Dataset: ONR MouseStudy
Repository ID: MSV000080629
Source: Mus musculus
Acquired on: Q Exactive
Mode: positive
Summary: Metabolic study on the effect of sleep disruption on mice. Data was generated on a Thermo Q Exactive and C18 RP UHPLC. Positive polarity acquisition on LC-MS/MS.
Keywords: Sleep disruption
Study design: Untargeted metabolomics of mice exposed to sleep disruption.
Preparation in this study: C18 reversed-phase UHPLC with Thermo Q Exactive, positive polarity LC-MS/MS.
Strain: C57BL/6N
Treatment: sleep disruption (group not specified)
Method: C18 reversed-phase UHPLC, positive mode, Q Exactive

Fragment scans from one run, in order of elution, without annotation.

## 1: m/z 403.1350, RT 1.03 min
Very strong: 403.1356 | Strong: 140.0682 | Medium: 131.9933 / 175.0376 / 235.1370

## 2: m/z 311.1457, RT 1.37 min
Very strong: 311.1458 | Medium: 69.0337 / 71.0857 / 81.0698 / 83.9519 / 85.0285 / 106.0692 / 148.0469 / 156.0108 / 156.0767 / 167.0704 / 169.0509 / 181.0842 / 287.0786 / 288.9291

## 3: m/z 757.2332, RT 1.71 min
Very strong: 349.0892 | Strong: 185.0423 / 431.1303 | Medium: 129.8706 / 149.0945 / 233.0793 / 350.0943 / 395.1281 / 432.1357 / 505.1803 / 585.5247

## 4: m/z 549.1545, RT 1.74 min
Very strong: 140.0681 / 387.1052 | Strong: 388.1087 / 549.1566 | Medium: 185.0418

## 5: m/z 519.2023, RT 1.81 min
Very strong: 140.0681 / 519.2056 | Strong: 177.0544 | Medium: 85.0285 / 147.0437 / 151.8116 / 193.0493 / 209.0786 / 352.1855

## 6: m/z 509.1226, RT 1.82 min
Very strong: 509.1256 | Strong: 140.0681 / 147.0439 / 151.0385 / 215.0315 / 317.0832 | Medium: 71.0492 / 85.0284 / 97.0279 / 148.0477 / 185.0813 / 232.0659 / 263.0890 / 329.1026 / 439.0435 / 441.1711 | Weak: 225.8625

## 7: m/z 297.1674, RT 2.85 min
Very strong: 297.1667 | Medium: 81.0700 / 95.0856 / 105.0331 / 107.0490 / 107.0856 / 131.0855 / 217.1224 / 251.1795 / 263.1270 / 278.2104 / 279.1565 | Weak: 69.0338 / 69.0702 / 93.0697 / 105.0700 / 109.0647 / 109.1012 / 119.0855 / 121.0647 / 125.0960 / 133.0650 / 133.1011 / 137.0596 / 145.1013 / 149.0960 / 157.1008 / 159.1167 / 173.1323 / 195.1166 / 209.1328 / 229.0740 / 233.1171 / 252.1830 / 260.2006 / 265.1048

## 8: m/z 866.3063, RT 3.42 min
Very strong: 107.0491 / 213.0908 | Medium: 108.0523 / 111.0440 / 119.0490 / 139.0388 / 214.0942 / 249.0753 / 277.0695 / 295.0802

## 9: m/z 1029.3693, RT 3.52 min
Very strong: 175.0366 | Strong: 121.0284 / 137.0593 / 167.0704 / 205.0475 / 207.0650 / 399.1397 | Medium: 107.0493 / 161.0594 / 168.0741 / 176.0400 / 181.0494 / 191.0699 / 193.0854 / 195.0655 / 209.0813 / 219.0639 / 233.0806 / 385.1259 / 417.1538 / 649.2357

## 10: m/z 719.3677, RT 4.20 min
Very strong: 371.1830 | Strong: 353.1730 / 353.2301 / 372.1863 / 373.1978 / 389.1924 | Medium: 121.0286 / 137.0596 / 317.2102 / 331.1899 / 333.2029 / 351.2151 / 354.1768 / 354.2325 / 355.1854 / 357.2029 / 367.1166 / 375.2130 / 390.1963

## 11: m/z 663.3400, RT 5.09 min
Very strong: 67.0545 / 81.0700 / 95.0855 / 107.0855 / 109.1012 / 125.0962 / 187.1121 / 227.1269 / 315.1954 / 331.1914 / 349.2358 / 351.2150 / 663.3369 | Strong: 69.0703 / 79.0544 / 83.0857 / 91.0542 / 93.0700 / 97.1013 / 111.0805 / 119.0858 / 121.1011 / 131.0857 / 133.1008 / 140.0684 / 147.1168 / 151.1116 / 163.1118 / 173.1175 / 189.1119 / 269.1917 / 297.1835 / 316.1988 / 317.2108 / 333.2046 / 349.1980
